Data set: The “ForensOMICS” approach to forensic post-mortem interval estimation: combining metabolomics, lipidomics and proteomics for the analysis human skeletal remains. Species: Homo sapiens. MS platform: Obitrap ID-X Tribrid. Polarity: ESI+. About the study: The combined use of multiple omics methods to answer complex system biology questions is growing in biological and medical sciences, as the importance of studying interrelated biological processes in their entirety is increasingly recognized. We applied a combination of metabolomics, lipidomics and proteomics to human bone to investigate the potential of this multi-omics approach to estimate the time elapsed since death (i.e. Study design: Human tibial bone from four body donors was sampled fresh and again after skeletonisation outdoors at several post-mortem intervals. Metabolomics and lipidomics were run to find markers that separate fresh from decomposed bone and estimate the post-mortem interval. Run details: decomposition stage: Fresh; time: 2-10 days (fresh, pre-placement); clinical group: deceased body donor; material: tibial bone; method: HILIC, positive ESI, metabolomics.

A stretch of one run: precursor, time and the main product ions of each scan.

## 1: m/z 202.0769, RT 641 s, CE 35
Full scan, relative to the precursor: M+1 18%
70.0647, 67;
74.9594, 31;
105.1298, 31;
108.9030, 35;
133.9774, 35;
144.1252, 31;
166.1769, 34;
202.0768, 999

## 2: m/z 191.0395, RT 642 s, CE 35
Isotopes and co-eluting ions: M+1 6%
51.9208, 125;
58.0066, 127;
104.8884, 131;
155.0224, 134;
191.0395, 999

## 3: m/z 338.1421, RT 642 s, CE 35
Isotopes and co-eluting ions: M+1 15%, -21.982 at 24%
86.5911, 83;
89.2581, 83;
93.1237, 77;
99.1038, 58;
136.3770, 56;
173.4558, 125;
173.4650, 171;
301.5876, 75;
338.1425, 999

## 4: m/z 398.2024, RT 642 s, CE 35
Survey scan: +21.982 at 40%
70.0647, 846;
127.0862, 409;
171.0753, 724;
228.1330, 999;
256.0295, 411;
261.9486, 402;
277.2913, 395;
317.8592, 425;
372.1801, 372

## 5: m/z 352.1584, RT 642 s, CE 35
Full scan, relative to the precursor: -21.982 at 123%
76.9296, 171;
111.0733, 156;
184.1489, 199;
196.0538, 167;
233.1617, 173;
352.1586, 999

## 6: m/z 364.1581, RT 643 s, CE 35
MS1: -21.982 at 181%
61.9976, 50;
67.4001, 56;
68.6746, 57;
72.3580, 53;
83.5548, 49;
116.4167, 53;
173.4618, 299;
275.6039, 52;
364.1582, 999

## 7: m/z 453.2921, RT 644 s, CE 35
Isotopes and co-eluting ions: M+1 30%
70.0647, 182;
115.0712, 77;
157.8764, 73;
197.0912, 74;
211.1543, 183;
224.2330, 67;
241.2535, 77;
268.1761, 185;
368.2923, 85;
436.2645, 85;
453.2921, 999

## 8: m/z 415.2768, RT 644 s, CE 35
70.0646, 321;
85.0103, 304;
89.0591, 270;
90.0546, 279;
93.9713, 284;
116.8908, 269;
392.6733, 288;
415.2771, 999

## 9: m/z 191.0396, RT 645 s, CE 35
61.9711, 211;
62.0040, 227;
109.0845, 217;
191.0395, 999

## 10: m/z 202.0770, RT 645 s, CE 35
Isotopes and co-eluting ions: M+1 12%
61.0323, 33;
70.0647, 114;
85.0679, 30;
172.1774, 31;
202.0768, 999

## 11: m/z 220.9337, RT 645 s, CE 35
54.4379, 229;
56.0714, 240;
59.0990, 281;
90.9762, 999;
94.6263, 239;
141.5649, 297;
173.4624, 589

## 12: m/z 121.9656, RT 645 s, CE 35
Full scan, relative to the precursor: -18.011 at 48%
65.0234, 374;
70.0464, 427;
94.0647, 999

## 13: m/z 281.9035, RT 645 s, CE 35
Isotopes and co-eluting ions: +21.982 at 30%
106.1444, 861;
108.0249, 761;
135.9367, 863;
181.2055, 800;
195.0428, 875;
248.0381, 843;
269.3027, 999

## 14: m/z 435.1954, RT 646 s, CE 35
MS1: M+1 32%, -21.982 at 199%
115.1210, 118;
199.0225, 117;
212.2371, 123;
322.7699, 104;
425.7021, 105;
435.1953, 999

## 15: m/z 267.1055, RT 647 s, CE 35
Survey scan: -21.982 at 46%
86.0228, 377;
204.9516, 432;
212.0113, 402;
220.9056, 411;
267.1053, 999

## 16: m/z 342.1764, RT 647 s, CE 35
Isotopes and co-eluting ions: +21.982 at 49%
62.9940, 446;
70.0646, 673;
127.0858, 999;
284.3239, 535

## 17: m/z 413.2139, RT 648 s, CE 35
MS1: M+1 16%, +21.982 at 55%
68.9352, 394;
70.0647, 999;
113.0426, 374;
188.1024, 565;
285.1552, 769;
316.1089, 454;
387.7544, 444

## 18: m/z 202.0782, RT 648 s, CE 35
58.0647, 29;
72.0804, 46;
133.8643, 29;
170.8274, 27;
202.0767, 999

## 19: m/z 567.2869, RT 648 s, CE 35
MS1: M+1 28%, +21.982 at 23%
89.0591, 197;
97.9702, 124;
98.8522, 118;
127.0861, 364;
133.0848, 161;
208.8044, 126;
243.1432, 191;
255.1475, 148;
367.3182, 156;
481.3773, 140;
567.2866, 999

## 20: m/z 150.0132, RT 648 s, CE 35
50.3842, 322;
51.2956, 325;
62.9814, 999;
84.7042, 323;
115.0679, 318;
116.6324, 323;
119.4760, 354;
120.0027, 557;
139.5203, 331;
147.3387, 410;
147.3492, 386;
147.3584, 806;
147.3676, 589;
147.3768, 363

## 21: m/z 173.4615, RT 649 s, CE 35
62.0808, 869;
109.0683, 999;
153.8644, 807;
170.1880, 828

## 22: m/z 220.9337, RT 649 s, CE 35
90.9761, 999;
114.1367, 189;
123.0721, 171;
141.0596, 192;
147.1310, 190;
158.1163, 168;
196.1273, 195;
213.0203, 188

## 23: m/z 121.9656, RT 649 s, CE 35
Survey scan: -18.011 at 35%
62.9287, 823;
81.9655, 976;
93.0567, 999

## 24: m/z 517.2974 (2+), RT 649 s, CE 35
147.3383, 582;
147.3463, 800;
147.3558, 980;
147.3644, 949;
147.3732, 999;
173.4629, 837;
221.0554, 584;
469.6332, 610;
482.2808, 655;
517.2960, 712;
611.2711, 585;
649.7413, 648;
861.1298, 636;
918.2565, 680

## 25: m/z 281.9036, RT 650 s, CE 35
90.9763, 999;
103.0929, 702;
144.0975, 736;
180.9137, 628

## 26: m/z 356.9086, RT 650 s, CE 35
70.0647, 853;
80.9870, 452;
90.9760, 999;
129.1016, 715;
145.9362, 412;
194.9997, 471;
204.2288, 446;
220.9335, 960;
274.7486, 413;
292.2619, 473;
296.2927, 486

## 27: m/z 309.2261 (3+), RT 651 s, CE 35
104.3307, 79;
153.2431, 111;
164.1061, 117;
173.4572, 999;
173.4666, 427;
192.3757, 135;
400.1086, 147;
503.7279, 154;
505.4261, 143;
631.0977, 173;
922.0671, 158

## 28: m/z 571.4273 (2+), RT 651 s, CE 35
121.7914, 290;
147.3383, 340;
147.3474, 629;
147.3559, 645;
147.3653, 743;
147.3729, 446;
173.4606, 999;
177.1115, 519;
194.0249, 363;
221.7894, 352;
231.5230, 422;
234.6126, 444;
247.8326, 362;
1060.8889, 462

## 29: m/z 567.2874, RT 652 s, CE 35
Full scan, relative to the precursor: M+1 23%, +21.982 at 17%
73.0279, 164;
80.9416, 143;
89.0593, 265;
92.0545, 133;
123.0623, 148;
127.0861, 377;
155.0809, 235;
171.1130, 153;
250.1337, 148;
319.2779, 152;
413.2128, 274;
567.2878, 999

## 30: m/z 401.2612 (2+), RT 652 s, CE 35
89.0593, 173;
93.7579, 115;
112.8944, 123;
118.2257, 124;
125.4792, 131;
156.3629, 182;
173.4583, 999;
185.5494, 154;
189.5588, 169;
238.4658, 178;
251.2737, 178;
288.3841, 158;
425.3494, 200;
598.5887, 177
